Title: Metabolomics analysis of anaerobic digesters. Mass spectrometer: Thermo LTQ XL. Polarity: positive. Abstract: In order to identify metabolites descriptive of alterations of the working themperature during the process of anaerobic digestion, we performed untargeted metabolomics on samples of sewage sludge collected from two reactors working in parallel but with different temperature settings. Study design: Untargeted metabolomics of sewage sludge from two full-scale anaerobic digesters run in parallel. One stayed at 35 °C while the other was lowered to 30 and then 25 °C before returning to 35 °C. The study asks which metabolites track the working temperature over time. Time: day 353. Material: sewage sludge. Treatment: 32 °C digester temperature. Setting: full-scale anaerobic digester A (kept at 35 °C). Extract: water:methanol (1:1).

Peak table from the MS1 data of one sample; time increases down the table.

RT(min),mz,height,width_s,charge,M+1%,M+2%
0.81,105.042,1.0e4,45,-,-,-
0.81,194.677,7.7e3,12,-,-,-
0.83,300.289,2.0e5,4,1,14,-
0.83,286.274,4.6e4,4,-,-,-
0.83,114.091,2.4e4,6,-,-,-
0.83,267.180,1.3e4,3,-,-,-
0.83,242.175,9.8e3,5,-,-,-
0.84,406.202,2.9e5,4,1,22,-
0.84,258.242,2.0e5,4,1,14,-
0.84,304.299,5.1e4,4,-,-,-
0.84,326.378,4.8e4,4,-,-,-
0.84,101.071,3.6e4,11,-,-,-
0.84,246.206,1.5e4,17,-,-,-
0.84,181.028,1.5e4,4,-,-,-
0.86,123.091,1.2e5,8,-,-,-
0.87,358.368,2.8e4,6,-,-,-
0.87,399.357,1.5e4,4,-,-,-
0.87,316.212,8.9e3,5,-,-,-
0.89,330.337,3.2e4,8,-,-,-
0.89,118.086,2.6e4,10,-,-,-
0.89,356.352,2.0e4,6,-,-,-
0.89,165.109,2.0e4,13,-,-,-
0.90,334.295,1.3e4,6,-,-,-
0.92,124.086,2.1e4,14,-,-,-
0.92,118.086,1.8e4,9,-,-,-
0.93,328.321,2.0e4,11,-,-,-
0.95,74.096,8.4e4,28,-,-,-
0.95,227.175,3.5e4,7,1,21,-
0.97,64.015,1.8e5,5,-,-,-
0.97,302.305,4.1e4,9,1,20,-
0.97,287.116,3.8e4,11,-,-,-
0.97,370.331,1.2e4,15,-,-,-
0.98,372.347,1.3e4,9,-,-,-
0.98,733.995,8.2e3,6,-,-,-
1.00,286.119,9.7e3,13,-,-,-
1.01,122.096,1.3e4,11,-,-,-
1.04,114.091,2.3e4,25,-,-,-
1.04,266.124,1.3e4,10,-,-,-
1.06,88.075,1.3e5,62,-,-,-
1.06,717.061,9.1e4,99,1,7,-
1.06,338.050,8.3e4,99,-,-,-
1.07,408.368,7.3e3,21,-,-,-
1.09,59.060,3.0e5,5,-,-,-
1.10,141.066,8.7e3,15,-,-,-
1.13,151.096,1.1e5,27,1,6,-
1.13,194.070,8.7e3,15,-,-,-
1.16,88.063,1.2e4,12,-,-,-
1.21,64.015,1.6e5,21,-,-,-
1.21,173.078,1.4e4,10,-,-,-
1.21,459.350,9.1e3,14,-,-,-
1.22,209.138,1.3e4,11,-,-,-
1.25,127.050,1.8e4,18,-,-,-
1.25,101.071,1.4e4,35,-,-,-
1.25,243.097,1.4e4,23,-,-,-
1.27,177.043,2.4e5,25,-,-,-
1.27,179.040,2.3e5,18,-,-,-
1.27,713.067,2.3e5,99,-,-,-
1.27,181.037,4.3e4,30,-,-,-
1.27,289.040,1.4e4,46,-,-,-
1.27,105.090,8.6e3,30,-,-,-
1.30,88.063,1.9e4,12,-,-,-
1.31,124.087,9.4e3,9,-,-,-
1.31,81.044,9.2e3,30,-,-,-
1.33,168.122,6.3e4,34,-,-,-
1.33,123.092,2.4e4,10,-,-,-
1.34,79.029,8.7e3,30,-,-,-
1.36,283.049,3.8e4,98,-,-,-
1.38,715.064,1.8e5,96,-,-,-
1.38,287.043,4.7e4,97,-,-,-
1.38,394.352,1.5e4,22,-,-,-
1.38,230.046,1.4e4,48,-,-,-
1.39,458.346,2.9e4,70,-,-,-
1.39,194.070,9.1e3,25,-,-,-
1.39,408.368,7.4e3,9,-,-,-
1.41,336.053,3.8e4,99,-,-,-
1.41,415.324,9.1e3,16,-,-,-
1.42,217.104,4.1e4,43,-,-,-
1.42,195.125,8.4e3,7,-,-,-
1.44,215.089,1.1e4,12,-,-,-
1.44,141.066,8.9e3,35,-,-,-
1.44,377.326,8.3e3,31,-,-,-
1.44,166.107,7.8e3,18,-,-,-
1.44,283.035,7.3e3,19,-,-,-
1.47,60.044,1.6e5,9,-,-,-
1.47,89.059,9.0e3,22,-,-,-
1.48,79.989,1.5e5,21,-,-,-
1.50,59.060,2.7e5,11,-,-,-
1.50,719.058,3.8e4,99,-,-,-
1.50,306.263,2.0e4,77,-,-,-
1.50,424.363,1.1e4,75,-,-,-
1.50,234.040,9.4e3,64,-,-,-
1.51,177.043,1.7e5,45,-,-,-
1.51,340.047,6.1e4,94,-,-,-
1.51,210.133,3.6e4,30,-,-,-
1.51,526.430,1.2e4,10,-,-,-
1.51,165.112,9.4e3,6,-,-,-
1.53,712.066,1.2e4,28,-,-,-
1.53,380.336,8.6e3,5,-,-,-
1.54,212.149,6.3e4,43,-,-,-
1.56,123.092,2.2e4,6,-,-,-
1.56,287.116,1.4e4,41,-,-,-
1.56,196.067,9.2e3,14,-,-,-
1.59,60.044,2.1e5,7,-,-,-
1.59,459.350,9.7e3,16,-,-,-
1.60,79.989,1.8e5,5,-,-,-
1.60,64.015,1.7e5,12,-,-,-
1.60,83.060,6.6e4,48,-,-,-
1.62,196.126,2.4e4,47,-,-,-
1.62,95.060,9.3e3,8,-,-,-
1.62,133.085,7.9e3,26,-,-,-
1.65,88.063,1.2e4,7,-,-,-
1.65,503.376,7.1e3,22,-,-,-
1.66,142.016,2.0e4,78,-,-,-
1.68,175.096,6.0e4,29,-,-,-
1.69,660.051,9.3e3,28,-,-,-
1.69,391.284,8.5e3,14,-,-,-
1.71,60.044,2.1e5,4,-,-,-
1.71,159.043,2.8e4,77,-,-,-
1.71,95.024,8.2e3,9,-,-,-
1.72,64.015,2.0e5,10,-,-,-
1.72,101.071,1.2e4,15,-,-,-
1.72,82.052,9.3e3,17,-,-,-
1.76,89.059,8.9e3,21,-,-,-
1.77,287.029,7.3e3,11,-,-,-
1.83,114.091,1.1e4,17,-,-,-
1.83,165.113,8.3e3,28,-,-,-
1.85,79.989,2.4e5,16,-,-,-
1.85,232.043,2.1e4,31,-,-,-
1.86,168.122,8.7e3,11,-,-,-
1.88,552.059,7.4e3,8,-,-,-
1.89,179.040,1.3e5,51,-,-,-
1.91,60.044,2.3e5,14,-,-,-
1.91,105.090,7.6e3,20,-,-,-
1.92,59.060,2.7e5,7,-,-,-
1.92,64.015,2.3e5,6,-,-,-
1.94,397.294,9.0e3,23,-,-,-
1.94,81.044,8.9e3,49,-,-,-
1.95,707.075,2.4e4,97,-,-,-
1.95,287.116,1.1e4,10,-,-,-
1.95,468.388,1.0e4,30,-,-,-
1.95,607.029,7.4e3,7,-,-,-
1.97,354.285,8.1e3,20,-,-,-
2.00,415.325,7.9e3,29,-,-,-
2.00,199.188,7.5e3,16,-,-,-
2.03,59.060,2.8e5,11,-,-,-
2.03,60.044,2.6e5,5,-,-,-
2.03,733.996,1.1e4,46,-,-,-
2.04,79.989,2.5e5,5,-,-,-
2.04,266.124,2.7e4,38,-,-,-
2.04,88.063,1.5e4,16,-,-,-
2.04,716.061,1.0e4,20,-,-,-
2.06,81.987,1.2e4,18,-,-,-
2.07,114.091,1.4e4,27,-,-,-
2.09,285.031,1.1e4,7,-,-,-
2.09,122.096,9.1e3,37,-,-,-
2.09,731.999,8.5e3,37,-,-,-
2.09,206.900,7.5e3,25,-,-,-
2.14,287.116,1.4e4,11,-,-,-
2.17,60.044,2.5e5,11,-,-,-
2.17,146.980,1.5e4,51,-,-,-
2.18,377.326,7.2e3,53,-,-,-
2.20,79.989,3.0e5,14,-,-,-
2.20,240.152,1.1e4,50,-,-,-
2.21,64.015,2.4e5,16,-,-,-
2.21,324.069,9.6e3,28,-,-,-
2.24,81.987,1.1e4,15,-,-,-
2.29,711.070,1.8e5,100,-,-,-
2.29,71.037,7.3e3,8,-,-,-
2.30,285.046,6.6e4,94,-,-,-
2.30,482.404,1.9e4,54,-,-,-
2.30,207.159,1.5e4,37,-,-,-
2.30,252.104,8.2e3,6,-,-,-
2.30,718.058,7.2e3,23,-,-,-
2.32,239.148,1.2e5,69,-,-,-
2.32,709.073,9.9e4,99,-,-,-
2.32,256.175,6.4e4,59,1,15,-
2.32,275.277,5.4e4,70,-,-,-
2.32,254.159,3.4e4,60,-,-,-
2.32,83.060,2.5e4,13,-,-,-
2.32,219.122,2.3e4,50,-,-,-
2.32,714.063,1.1e4,18,-,-,-
2.32,546.399,8.5e3,12,-,-,-
2.33,342.044,2.2e4,19,-,-,-
2.33,452.393,1.2e4,32,-,-,-
2.33,301.204,7.9e3,13,-,-,-
2.35,217.104,8.8e3,13,-,-,-
2.38,391.283,8.5e3,41,-,-,-
2.38,397.294,7.6e3,28,-,-,-
2.39,259.115,1.7e4,13,-,-,-
2.39,721.054,1.7e4,16,-,-,-
2.39,230.046,1.4e4,46,-,-,-
2.39,512.414,8.8e3,20,-,-,-
2.41,502.372,2.0e4,53,1,38,-
2.41,81.044,8.2e3,43,-,-,-
2.41,172.152,7.5e3,14,-,-,-
2.43,136.061,6.0e4,5,-,-,-
2.43,88.063,1.0e4,13,-,-,-
2.46,261.130,2.4e4,22,1,21,-
2.46,287.116,1.3e4,21,-,-,-
2.49,318.300,1.6e4,44,-,-,-
2.50,306.263,1.9e4,23,-,-,-
2.50,380.337,7.7e3,50,-,-,-
2.52,60.044,1.9e5,5,-,-,-
2.55,88.075,1.4e5,17,-,-,-
2.55,83.060,2.9e4,32,-,-,-
2.55,252.102,1.1e4,6,-,-,-
2.56,305.156,9.4e3,30,-,-,-
2.58,136.061,1.4e5,6,-,-,-
2.59,60.044,2.4e5,6,1,1,-
2.59,64.015,1.8e5,4,-,-,-
2.61,252.103,1.5e4,8,-,-,-
2.64,79.989,2.3e5,6,-,-,-
2.64,244.190,8.7e3,24,-,-,-
2.64,301.205,8.0e3,7,-,-,-
2.64,88.063,7.6e3,11,-,-,-
2.66,59.060,1.7e5,5,-,-,-
2.67,101.070,1.6e4,14,-,-,-
2.69,88.075,2.1e5,8,-,-,-
2.70,228.178,8.0e3,35,-,-,-
2.72,64.015,2.0e5,7,-,-,-
2.72,181.027,1.8e4,16,-,-,-
2.72,252.093,1.1e4,41,-,-,-
2.73,137.045,3.7e5,7,-,-,-
2.73,79.989,3.2e5,6,-,-,-
2.75,88.075,2.6e5,4,-,-,-
2.75,214.016,9.9e3,12,-,-,-
2.76,159.043,8.7e4,7,-,-,-
2.78,288.117,7.2e3,7,-,-,-
2.81,252.115,4.9e4,30,-,-,-
2.83,268.098,1.3e4,12,-,-,-
2.83,397.295,1.0e4,12,-,-,-
2.83,252.225,9.2e3,39,-,-,-
2.84,81.988,1.3e4,12,-,-,-
2.84,252.051,8.8e3,28,-,-,-
2.86,79.989,3.6e5,7,-,-,-
2.86,165.113,7.3e3,13,-,-,-
2.87,60.044,2.6e5,9,-,-,-
2.87,252.166,1.1e4,27,-,-,-
2.87,279.159,7.8e3,8,-,-,-
2.90,79.989,3.4e5,4,-,-,-
2.90,88.075,2.9e5,16,-,-,-
2.90,253.106,6.1e4,30,-,-,-
2.92,145.097,1.0e5,32,1,5,-
2.92,227.175,6.5e4,27,-,-,-
2.92,128.070,2.1e4,31,-,-,-
2.92,118.086,8.1e3,8,-,-,-
2.94,252.088,9.0e3,9,-,-,-
2.95,254.113,2.0e4,31,-,-,-
2.95,252.122,1.9e4,9,-,-,-
2.95,252.119,1.4e4,24,-,-,-
2.97,252.098,2.1e4,20,-,-,-
2.98,79.989,3.6e5,8,-,-,-
2.98,64.015,2.5e5,17,-,-,-
2.98,148.096,4.7e4,39,-,-,-
2.98,268.109,1.1e4,12,-,-,-
3.00,83.060,2.5e4,19,-,-,-
3.03,252.095,1.3e4,25,-,-,-
3.05,59.060,1.4e5,5,-,-,-
3.06,69.044,1.3e5,10,-,-,-
3.06,283.175,2.1e4,45,-,-,-
3.06,179.972,1.2e4,12,-,-,-
3.09,59.060,1.5e5,21,-,-,-
3.09,252.124,1.2e4,35,-,-,-
3.11,252.114,4.1e4,15,-,-,-
3.11,268.097,1.5e4,5,-,-,-
3.11,252.090,9.9e3,29,-,-,-
3.11,196.027,9.0e3,49,-,-,-
3.12,79.989,3.3e5,4,-,-,-
3.12,287.117,4.0e4,43,-,-,-
3.12,252.120,1.7e4,19,-,-,-
3.14,268.097,1.6e4,17,-,-,-
3.14,717.061,8.1e3,22,-,-,-
3.14,130.086,7.7e3,41,-,-,-
3.15,537.214,1.2e4,27,-,-,-
3.17,252.105,4.9e4,7,-,-,-
3.17,118.086,9.5e3,11,-,-,-
3.17,475.324,8.1e3,47,-,-,-
3.17,397.294,7.9e3,26,-,-,-
3.19,64.015,2.3e5,17,-,-,-
3.19,114.091,1.0e4,33,-,-,-
3.19,105.042,8.0e3,8,-,-,-
3.20,88.075,3.0e5,8,-,-,-
3.20,269.101,1.5e4,20,-,-,-
3.22,269.107,8.9e4,52,-,-,-
3.22,268.111,9.0e3,13,-,-,-
3.23,69.044,2.3e5,11,-,-,-
3.25,200.902,1.2e4,17,-,-,-
3.26,159.043,1.1e5,36,-,-,-
3.28,388.147,9.3e3,29,-,-,-
3.29,136.061,3.8e5,5,-,-,-
3.29,88.075,3.3e5,7,-,-,-
3.29,60.044,2.9e5,17,-,-,-
3.29,128.070,1.6e4,6,-,-,-
3.29,105.042,9.0e3,7,-,-,-
3.29,301.205,9.0e3,50,-,-,-
3.34,79.989,3.4e5,3,-,-,-
3.34,111.066,1.8e4,24,-,-,-
3.34,252.121,9.7e3,16,-,-,-
3.34,81.044,7.3e3,9,-,-,-
3.36,287.116,4.3e4,19,-,-,-
3.36,213.054,1.8e4,145,-,-,-
3.36,268.098,1.5e4,7,-,-,-
3.37,69.044,2.8e5,4,-,-,-
3.37,171.043,7.6e3,28,-,-,-
3.39,64.015,3.7e5,7,-,-,-
3.39,300.053,1.6e4,51,-,-,-
3.39,96.921,8.3e3,13,-,-,-
3.39,73.039,7.4e3,16,-,-,-
3.40,69.044,3.0e5,7,-,-,-
3.40,184.928,7.3e3,22,-,-,-
3.42,60.044,3.5e5,7,-,-,-
3.42,88.075,3.5e5,12,1,2,-
3.42,59.060,1.7e5,12,-,-,-
3.42,159.043,1.0e5,16,-,-,-
3.42,321.130,9.7e3,8,-,-,-
3.43,123.091,1.1e4,41,-,-,-
3.45,268.098,1.6e4,28,-,-,-
3.45,268.109,1.3e4,29,-,-,-
3.45,224.114,1.0e4,25,-,-,-
3.47,139.050,1.0e4,10,-,-,-
3.47,254.113,7.6e3,15,-,-,-
3.48,300.201,5.7e4,98,-,-,-
3.48,148.096,2.6e4,10,-,-,-
3.50,64.015,2.9e5,4,-,-,-
3.50,269.100,1.1e4,15,-,-,-
3.53,136.062,2.8e5,6,-,-,-
3.53,424.363,1.1e4,5,-,-,-
3.53,96.921,1.0e4,7,-,-,-
3.53,122.096,7.6e3,7,-,-,-
3.54,164.110,9.7e4,85,-,-,-
3.56,69.044,2.9e5,4,-,-,-
3.59,79.989,3.7e5,4,-,-,-
3.59,88.075,3.5e5,6,-,-,-
3.64,88.075,3.7e5,7,1,2,-
3.64,69.044,3.2e5,6,-,-,-
3.64,60.044,2.8e5,15,-,-,-
3.64,163.017,3.6e4,42,-,-,-
3.67,64.015,2.8e5,9,-,-,-
3.67,231.170,1.3e4,41,-,-,-
3.72,268.110,9.3e3,21,-,-,-
3.75,124.086,1.3e4,29,-,-,-
3.75,252.103,7.4e3,5,-,-,-
3.76,272.100,8.7e3,19,-,-,-
3.78,64.015,2.7e5,4,-,-,-
3.78,59.060,1.4e5,7,-,-,-
3.79,159.043,1.3e5,10,-,-,-
3.79,175.001,1.3e4,42,-,-,-
3.84,88.075,3.8e5,4,-,-,-
3.84,151.096,1.3e4,81,-,-,-
3.84,252.105,9.6e3,9,-,-,-
3.86,118.086,8.1e3,12,-,-,-
3.89,60.044,2.5e5,3,-,-,-
3.90,64.015,3.4e5,15,-,-,-
3.90,159.043,1.2e5,8,-,-,-
3.90,253.093,3.4e4,54,-,-,-
3.90,152.959,1.4e4,5,-,-,-
3.90,199.038,1.2e4,65,-,-,-
3.90,168.932,1.1e4,5,-,-,-
3.90,138.042,1.1e4,57,-,-,-
3.90,141.032,9.9e3,17,-,-,-
3.90,377.325,8.0e3,5,-,-,-
3.94,69.044,2.9e5,6,-,-,-
3.94,137.043,1.8e4,7,-,-,-
3.95,162.946,1.5e4,12,-,-,-
3.97,83.060,3.2e4,79,-,-,-
3.97,259.107,1.5e4,102,-,-,-
3.97,114.091,1.3e4,18,-,-,-
3.97,118.086,1.1e4,48,-,-,-
3.98,111.066,2.3e4,31,-,-,-
3.98,81.987,2.2e4,51,-,-,-
3.98,283.026,1.3e4,33,-,-,-
4.01,60.044,3.2e5,4,-,-,-
4.01,244.190,1.9e4,8,-,-,-
4.03,69.044,3.0e5,8,-,-,-
4.03,64.015,2.7e5,8,-,-,-
4.03,59.060,1.5e5,13,-,-,-
4.03,225.054,7.0e4,128,-,-,-
4.03,179.972,2.0e4,9,-,-,-
4.03,207.043,1.0e4,44,-,-,-
4.03,286.120,9.8e3,31,-,-,-
4.04,142.016,8.2e4,82,-,-,-
4.04,137.065,1.5e4,38,-,-,-
4.06,82.052,7.3e3,5,-,-,-
4.09,59.060,1.4e5,4,-,-,-
4.11,286.107,8.2e3,40,-,-,-
4.11,105.042,7.8e3,41,-,-,-
4.12,263.009,1.3e4,38,-,-,-
4.12,113.070,7.3e3,22,-,-,-
4.12,112.050,7.2e3,20,-,-,-
4.14,69.044,2.6e5,7,-,-,-
4.17,59.060,1.6e5,7,-,-,-
4.17,182.948,1.3e4,25,-,-,-
4.17,291.048,1.0e4,56,-,-,-
4.20,350.326,8.5e3,129,-,-,-
4.22,159.043,1.4e5,71,-,-,-
4.22,370.331,9.4e3,5,-,-,-
4.25,124.087,1.2e4,19,-,-,-
4.25,131.081,8.8e3,24,-,-,-
4.25,105.042,7.7e3,42,-,-,-
4.25,327.201,7.5e3,9,-,-,-
